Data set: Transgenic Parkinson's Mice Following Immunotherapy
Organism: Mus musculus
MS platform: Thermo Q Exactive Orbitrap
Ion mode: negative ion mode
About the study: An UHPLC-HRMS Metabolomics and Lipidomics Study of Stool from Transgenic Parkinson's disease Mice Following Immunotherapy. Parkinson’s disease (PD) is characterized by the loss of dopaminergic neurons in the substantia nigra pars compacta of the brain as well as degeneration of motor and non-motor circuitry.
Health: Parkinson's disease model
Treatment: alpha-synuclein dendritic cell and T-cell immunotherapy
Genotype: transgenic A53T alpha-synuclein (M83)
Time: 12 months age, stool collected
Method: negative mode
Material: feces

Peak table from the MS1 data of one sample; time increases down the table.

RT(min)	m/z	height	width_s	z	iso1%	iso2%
11.53	926.723	3.0e4	11	1	55	-
11.54	742.658	2.1e4	12	1	44	-
11.55	248.986	1.4e4	5	-	-	-
11.56	811.648	2.5e4	12	-	-	-
11.56	946.747	2.4e4	11	-	-	-
11.56	822.645	3.1e4	14	-	-	-
11.58	712.839	1.5e4	249	-	-	-
11.58	385.012	2.1e4	6	-	-	-
11.59	810.645	5.2e4	12	-	-	-
11.60	656.839	1.6e4	11	-	-	-
11.61	385.005	1.8e4	15	-	-	-
11.61	248.905	1.4e4	3	-	-	-
11.61	356.105	1.4e4	4	-	-	-
11.61	249.012	1.4e4	3	-	-	-
11.62	384.860	2.2e4	11	-	-	-
11.62	520.789	1.9e4	7	-	-	-
11.64	249.001	3.1e4	12	-	-	-
11.65	249.005	2.2e4	6	-	-	-
11.65	521.045	1.5e4	6	-	-	-
11.67	384.874	1.5e4	4	-	-	-
11.75	249.001	4.3e4	3	-	-	-
11.75	248.921	3.2e4	11	-	-	-
11.75	385.014	3.1e4	2	-	-	-
11.75	521.034	2.5e4	3	-	-	-
11.75	248.915	2.4e4	3	-	-	-
11.75	227.014	1.9e4	4	-	-	-
11.75	384.849	1.8e4	4	-	-	-
11.75	248.935	1.5e4	14	-	-	-
11.76	520.800	2.3e4	5	-	-	-
11.78	248.998	2.7e4	2	-	-	-
11.78	385.007	1.9e4	2	-	-	-
11.78	248.908	1.5e4	2	-	-	-
11.79	248.920	4.3e4	6	-	-	-
11.79	384.857	2.9e4	2	-	-	-
11.79	520.787	2.5e4	2	-	-	-
11.79	226.942	1.7e4	6	-	-	-
11.79	504.885	1.4e4	178	-	-	-
11.80	249.005	3.5e4	6	-	-	-
11.80	385.020	2.6e4	7	-	-	-
11.80	521.044	2.2e4	7	-	-	-
11.80	227.017	1.6e4	4	-	-	-
11.82	248.973	6.0e4	2	-	-	-
11.83	384.851	2.1e4	4	-	-	-
11.83	384.871	1.5e4	3	-	-	-
11.84	750.623	2.5e4	13	1	50	-
11.84	656.931	1.6e4	5	-	-	-
11.86	520.799	2.1e4	11	-	-	-
11.86	248.993	2.1e4	3	-	-	-
11.86	384.998	1.5e4	3	-	-	-
11.89	248.974	5.6e4	8	-	-	-
11.89	248.926	2.8e4	6	-	-	-
11.89	520.847	1.5e4	11	-	-	-
11.92	248.921	3.8e4	5	-	-	-
11.92	249.002	3.0e4	9	-	-	-
11.92	248.990	2.3e4	4	-	-	-
11.92	226.945	1.6e4	9	-	-	-
11.92	384.991	1.5e4	5	-	-	-
11.94	248.914	1.7e4	7	-	-	-
11.94	248.934	1.4e4	9	-	-	-
11.94	227.015	1.4e4	4	-	-	-
11.96	795.653	2.4e4	12	-	-	-
11.96	912.791	1.8e4	385	-	-	-
11.97	248.974	5.7e4	6	-	-	-
11.97	726.663	1.4e4	10	-	-	-
11.98	505.500	1.7e4	11	-	-	-
11.99	794.650	4.8e4	11	-	-	-
11.99	443.898	1.4e4	62	-	-	-
12.00	762.624	4.2e4	12	1	54	-
12.00	248.997	2.1e4	9	-	-	-
12.02	248.927	1.8e4	5	-	-	-
12.04	694.635	1.5e4	11	1	70	-
12.05	248.935	1.6e4	10	-	-	-
12.08	248.974	6.2e4	25	-	-	-
12.08	656.840	1.4e4	14	-	-	-
12.10	385.020	1.8e4	4	-	-	-
12.10	521.044	1.6e4	4	-	-	-
12.14	520.800	1.7e4	6	-	-	-
12.16	248.997	2.4e4	4	-	-	-
12.16	385.006	1.9e4	4	-	-	-
12.16	521.022	1.5e4	4	-	-	-
12.16	826.668	1.4e4	9	-	-	-
12.18	730.820	1.4e4	88	-	-	-
12.20	656.931	1.8e4	20	-	-	-
12.20	520.788	1.7e4	5	-	-	-
12.21	756.672	2.4e4	11	1	54	-
12.21	248.993	1.9e4	3	-	-	-
12.24	385.019	2.7e4	6	-	-	-
12.24	521.043	2.2e4	6	-	-	-
12.24	227.016	1.7e4	6	-	-	-
12.24	249.003	3.7e4	3	-	-	-
12.24	248.915	2.0e4	4	-	-	-
12.26	248.920	4.2e4	12	-	-	-
12.26	384.857	3.0e4	15	-	-	-
12.26	226.943	1.8e4	8	-	-	-
12.31	248.928	1.8e4	4	-	-	-
12.32	248.989	1.5e4	12	-	-	-
12.32	749.003	1.4e4	81	-	-	-
12.35	227.014	1.4e4	8	-	-	-
12.37	248.917	3.5e4	3	-	-	-
12.37	385.012	2.3e4	3	-	-	-
